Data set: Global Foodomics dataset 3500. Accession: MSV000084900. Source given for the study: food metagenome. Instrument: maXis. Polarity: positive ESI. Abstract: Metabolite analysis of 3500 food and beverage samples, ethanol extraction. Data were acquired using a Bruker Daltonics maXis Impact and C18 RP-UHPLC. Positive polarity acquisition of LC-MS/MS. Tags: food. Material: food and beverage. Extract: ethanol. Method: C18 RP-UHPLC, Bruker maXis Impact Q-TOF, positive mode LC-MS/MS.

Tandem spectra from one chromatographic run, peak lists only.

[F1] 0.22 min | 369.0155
(367.121,100)
(205.069,20)
(366.109,9)
(206.071,3)
(277.000,2)

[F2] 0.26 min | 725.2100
(381.080,100)
(383.094,45)
(382.083,14)
(384.098,6)
(385.095,3)

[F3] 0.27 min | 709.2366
(365.106,100)
(367.121,77)
(366.110,15)
(368.125,11)

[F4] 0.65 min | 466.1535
(466.152,100)
(181.072,13)
(417.096,10)
(399.079,5)
(435.108,5)
(289.127,4)

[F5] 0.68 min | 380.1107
(181.072,100)
(203.054,69)
(273.050,64)
(255.041,24)
(221.066,17)
(138.066,15)
(237.031,14)
(182.073,6)
(219.018,4)
(256.041,4)
(274.049,3)
(291.058,3)
(137.083,2)
(374.086,2)

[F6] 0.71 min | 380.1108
(181.072,100)
(203.054,75)
(273.050,60)
(255.042,28)
(138.067,21)
(221.065,16)
(237.028,12)
(182.076,9)
(219.019,6)
(274.055,6)
(110.074,3)
(204.055,3)
(203.015,3)
(137.080,3)

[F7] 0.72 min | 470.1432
(181.072,100)
(417.094,46)
(273.051,31)
(255.041,16)
(418.095,12)
(138.065,8)
(399.085,6)
(435.105,6)
(237.030,6)
(182.075,6)
(274.053,3)
(403.106,3)
(374.087,3)
(219.017,3)

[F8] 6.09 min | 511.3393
(511.339,100)
(467.349,12)
(468.359,5)

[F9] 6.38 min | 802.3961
(337.274,100)
(220.037,22)
(338.278,19)
(556.301,10)
(339.280,6)
(250.047,5)
(557.305,5)
(466.133,4)
(586.338,4)
(286.066,4)

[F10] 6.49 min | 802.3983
(556.303,100)
(337.274,76)
(557.308,28)
(338.276,15)
(586.313,15)
(538.292,10)
(152.071,10)
(220.036,9)
(294.075,8)
(188.090,8)
(478.299,7)
(140.069,6)
(539.294,6)
(170.082,6)

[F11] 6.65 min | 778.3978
(532.306,100)
(313.274,75)
(533.309,27)
(314.276,21)
(514.287,21)
(152.070,13)
(562.307,11)
(220.040,11)
(122.062,9)
(760.387,9)
(778.404,9)
(580.333,7)
(515.290,7)
(455.297,6)

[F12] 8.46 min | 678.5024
(353.266,100)
(184.074,84)
(350.259,21)
(350.761,13)
(231.144,4)
(185.075,3)
(351.260,3)
(184.034,2)
(359.262,2)
(124.999,2)

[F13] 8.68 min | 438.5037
(438.503,100)

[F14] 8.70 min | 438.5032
(438.503,100)
(155.010,5)

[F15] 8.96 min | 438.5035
(438.504,100)

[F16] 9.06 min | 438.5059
(438.506,100)
(242.289,2)

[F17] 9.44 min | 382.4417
(382.441,100)
(214.253,4)
(242.291,3)

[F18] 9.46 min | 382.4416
(382.441,100)
(186.228,3)

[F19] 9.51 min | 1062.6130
(597.489,100)
(598.492,36)
(816.518,16)
(220.038,15)
(599.493,9)
(152.071,9)
(817.525,7)
(1062.618,6)
(466.132,6)
(250.048,4)
(448.125,3)
(430.110,3)
(846.527,3)
(847.530,3)

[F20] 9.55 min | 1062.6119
(597.488,100)
(598.493,44)
(816.517,18)
(220.038,17)
(817.525,13)
(599.498,11)
(466.132,9)
(1062.620,8)
(250.049,5)
(846.535,5)
(268.060,4)
(818.516,3)
(448.127,3)
(603.535,3)

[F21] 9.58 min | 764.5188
(625.521,100)
(764.518,88)
(164.008,86)
(623.504,61)
(721.477,51)
(601.521,45)
(626.520,33)
(120.967,29)
(624.498,29)
(602.522,24)
(722.478,23)
(184.072,21)
(339.294,16)
(341.302,13)

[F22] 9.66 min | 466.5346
(466.534,100)
(242.287,4)

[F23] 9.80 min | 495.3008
(495.301,100)
(494.565,37)
(495.571,14)

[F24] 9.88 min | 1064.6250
(599.503,100)
(600.507,41)
(818.535,20)
(220.037,16)
(819.536,10)
(466.130,9)
(601.509,9)
(1064.629,9)
(250.048,6)
(603.535,4)
(152.071,4)
(448.123,4)
(1046.616,4)
(430.111,3)

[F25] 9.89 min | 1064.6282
(599.504,100)
(600.507,41)
(818.533,18)
(220.037,15)
(466.133,9)
(819.537,9)
(601.510,8)
(1064.628,8)
(152.071,5)
(250.047,4)
(448.122,4)
(430.109,3)
(848.544,3)
(1028.606,3)

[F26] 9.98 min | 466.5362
(466.537,100)
(464.518,4)

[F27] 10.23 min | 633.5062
(633.505,100)
(495.444,9)
(383.321,7)
(439.376,7)
(355.281,6)
(630.475,6)
(377.264,5)

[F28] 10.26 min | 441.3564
(441.355,100)
(438.504,57)
(439.505,39)
(438.436,3)

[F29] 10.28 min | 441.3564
(441.356,100)
(438.505,63)
(439.507,30)
(439.367,3)

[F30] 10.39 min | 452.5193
(452.519,100)
(151.078,4)

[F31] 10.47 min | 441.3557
(441.356,100)
(438.507,34)
(439.509,21)
(439.377,4)

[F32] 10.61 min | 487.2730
(485.382,100)
(148.076,11)
(188.971,5)
(149.080,5)
(394.368,5)
(485.314,4)

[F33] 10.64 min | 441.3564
(441.356,100)
(438.505,21)
(439.507,9)
(438.442,3)

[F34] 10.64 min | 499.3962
(499.396,100)
(160.075,16)
(177.103,10)
(159.094,7)
(496.535,4)

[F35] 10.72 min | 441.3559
(441.355,100)
(438.505,11)
(439.511,4)

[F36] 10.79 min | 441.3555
(441.356,100)
(438.504,12)
(439.508,7)

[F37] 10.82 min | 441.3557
(441.355,100)
(438.505,14)
(439.509,8)

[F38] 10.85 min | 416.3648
(151.076,100)
(416.365,27)
(150.068,19)
(152.081,14)
(191.108,14)
(177.089,5)
(164.084,3)
(123.081,2)
(192.109,2)

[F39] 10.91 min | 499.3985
(499.398,100)
(144.082,40)
(145.084,6)
(480.424,5)
(497.445,3)

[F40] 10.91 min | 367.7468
(88.076,100)

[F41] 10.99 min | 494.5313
(494.533,100)
(242.248,6)
(318.794,4)
(336.805,3)
(426.800,3)
(492.549,3)
(354.815,3)
(381.805,3)
(270.266,3)

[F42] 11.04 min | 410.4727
(410.473,100)
(408.420,13)
(156.138,4)
(186.222,2)
(242.278,1)
(128.145,1)
(139.135,1)
(270.311,1)

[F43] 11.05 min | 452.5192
(452.519,100)
(187.037,4)

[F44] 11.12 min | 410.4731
(410.473,100)
(408.425,6)
(186.223,1)
(242.252,1)
(156.143,1)

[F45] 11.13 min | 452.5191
(452.519,100)

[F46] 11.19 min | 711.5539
(711.553,100)
(573.490,20)
(407.316,10)
(409.333,10)
(429.300,7)
(601.524,7)
(184.072,7)
(623.512,6)
(575.510,4)
(431.314,4)
(574.489,4)

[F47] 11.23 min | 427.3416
(427.340,100)
(425.290,6)
(203.052,5)
(425.330,4)
(425.366,4)

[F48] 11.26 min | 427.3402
(427.341,100)
(425.290,5)
(203.053,4)

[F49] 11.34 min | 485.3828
(485.383,100)
(485.261,4)

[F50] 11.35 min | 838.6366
(838.640,100)
(673.552,1)

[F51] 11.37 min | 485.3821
(485.383,100)

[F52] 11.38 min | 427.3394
(427.340,100)
(425.453,11)
(424.452,8)
(425.248,4)

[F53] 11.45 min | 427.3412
(427.340,100)
(424.451,59)
(425.457,36)
(172.172,15)
(425.284,5)
(200.203,4)
(425.366,4)

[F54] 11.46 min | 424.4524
(424.454,100)
(172.173,14)

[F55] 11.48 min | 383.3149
(383.312,100)
(190.997,5)

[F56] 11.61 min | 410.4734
(410.473,100)
(186.223,2)

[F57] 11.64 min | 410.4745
(410.473,100)

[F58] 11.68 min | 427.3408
(427.338,100)
(424.489,10)
(424.455,4)
(203.055,4)
(425.303,3)

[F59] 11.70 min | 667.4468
(667.447,100)
(651.772,6)
(661.456,5)
(476.299,5)

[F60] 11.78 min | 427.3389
(427.340,100)
(424.491,15)
(425.491,5)
